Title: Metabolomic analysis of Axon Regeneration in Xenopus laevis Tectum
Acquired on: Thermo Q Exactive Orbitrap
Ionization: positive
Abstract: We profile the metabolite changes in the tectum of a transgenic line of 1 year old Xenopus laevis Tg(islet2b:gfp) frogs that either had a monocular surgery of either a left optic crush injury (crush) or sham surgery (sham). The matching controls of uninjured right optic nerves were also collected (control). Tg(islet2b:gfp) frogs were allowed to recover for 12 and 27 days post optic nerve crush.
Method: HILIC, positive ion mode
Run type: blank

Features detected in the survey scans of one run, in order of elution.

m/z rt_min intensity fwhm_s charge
254.1586 4.16 3.9e5 13 1
232.1145 4.16 2.8e5 20 1
101.1154 4.16 1.6e5 6 -
302.2869 4.16 1.3e5 12 -
130.1222 4.16 1.3e5 13 -
210.1379 4.16 1.2e5 12 -
427.2438 4.16 1.0e5 6 -
210.1257 4.16 6.0e4 10 -
71.0244 4.18 2.3e5 6 -
141.1381 4.19 3.4e5 29 1
115.1228 4.19 1.0e5 19 -
120.0554 4.21 3.0e5 15 -
210.1369 4.21 6.0e4 10 -
80.0372 4.21 4.4e4 6 -
84.0810 4.22 1.5e5 9 -
184.0447 4.22 4.3e4 9 -
136.0501 4.23 3.3e5 37 1
138.1215 4.23 2.6e5 20 -
122.0962 4.23 2.6e5 15 -
122.0809 4.23 2.4e5 23 -
80.0498 4.23 1.4e5 35 1
149.0816 4.23 1.3e5 38 -
114.0912 4.23 8.2e4 39 -
242.0518 4.23 7.0e4 17 -
108.0682 4.25 1.0e5 27 -
136.0613 4.25 6.3e4 10 -
168.1255 4.26 4.8e5 13 -
278.0659 4.26 3.7e5 17 2
225.0711 4.26 2.1e5 13 -
237.0294 4.26 1.6e5 6 -
165.0503 4.26 1.5e5 19 -
170.1281 4.26 1.1e5 12 -
388.2522 4.26 9.3e4 12 -
206.0767 4.26 8.6e4 17 -
227.0329 4.26 8.3e4 17 -
140.0943 4.26 7.5e4 11 -
432.2783 4.26 7.2e4 3 -
118.1206 4.26 6.1e4 17 -
143.0810 4.26 6.1e4 25 -
283.3221 4.26 5.9e4 14 -
236.1290 4.26 4.9e4 12 -
254.1394 4.26 4.4e4 13 -
457.2919 4.26 4.4e4 27 -
72.0812 4.27 4.3e5 11 -
181.0277 4.27 3.5e5 29 -
222.0541 4.27 2.4e5 23 -
233.1737 4.27 2.0e5 15 1
200.0222 4.27 1.6e5 8 -
132.1015 4.27 1.1e5 37 -
164.0911 4.27 9.7e4 36 -
171.1121 4.27 9.5e4 22 -
212.9851 4.27 8.2e4 17 -
159.1122 4.27 7.8e4 23 -
123.0914 4.27 6.7e4 13 -
167.0121 4.27 6.0e4 4 -
211.1298 4.27 5.7e4 21 -
440.2657 4.27 4.7e4 16 -
96.0558 4.29 3.2e5 22 -
116.1068 4.29 2.2e5 15 -
100.0394 4.29 2.2e5 16 -
114.0661 4.29 1.2e5 31 -
139.0690 4.29 9.9e4 31 -
148.0962 4.29 8.2e4 38 -
208.0385 4.29 5.1e4 13 -
84.0577 4.30 4.9e5 10 -
205.1427 4.30 7.6e4 30 -
209.9864 4.30 4.8e4 12 -
72.0812 4.32 4.0e5 12 -
91.1134 4.32 2.7e5 10 -
98.0431 4.32 1.5e5 27 -
420.3300 4.32 1.0e5 31 -
176.0911 4.32 8.9e4 29 -
223.1724 4.32 7.1e4 37 -
208.1171 4.34 2.8e5 21 -
178.1067 4.34 2.2e5 26 -
67.0296 4.34 1.2e5 35 -
224.1847 4.34 5.2e4 36 -
163.1223 4.34 4.9e4 39 -
200.0222 4.36 1.7e5 24 -
83.0680 4.36 1.0e5 5 -
139.0861 4.36 8.0e4 11 -
142.1334 4.36 5.1e4 27 -
87.0555 4.37 7.9e4 33 -
74.0798 4.37 6.2e4 6 -
85.0400 4.37 6.1e4 35 -
89.0712 4.37 5.2e4 26 -
154.9766 4.37 4.7e4 10 -
136.1116 4.39 1.3e5 35 -
134.0807 4.39 1.1e5 39 -
86.0239 4.39 8.5e4 32 -
292.2832 4.39 4.4e4 32 -
162.1118 4.39 4.2e4 17 -
250.2002 4.41 4.8e5 36 1
71.0245 4.41 3.4e5 22 -
101.0710 4.41 2.8e5 27 1
160.0962 4.41 1.9e5 27 -
79.0420 4.41 7.9e4 40 -
116.0704 4.41 7.1e4 32 -
115.0501 4.41 5.6e4 40 -
240.1431 4.41 5.6e4 31 -
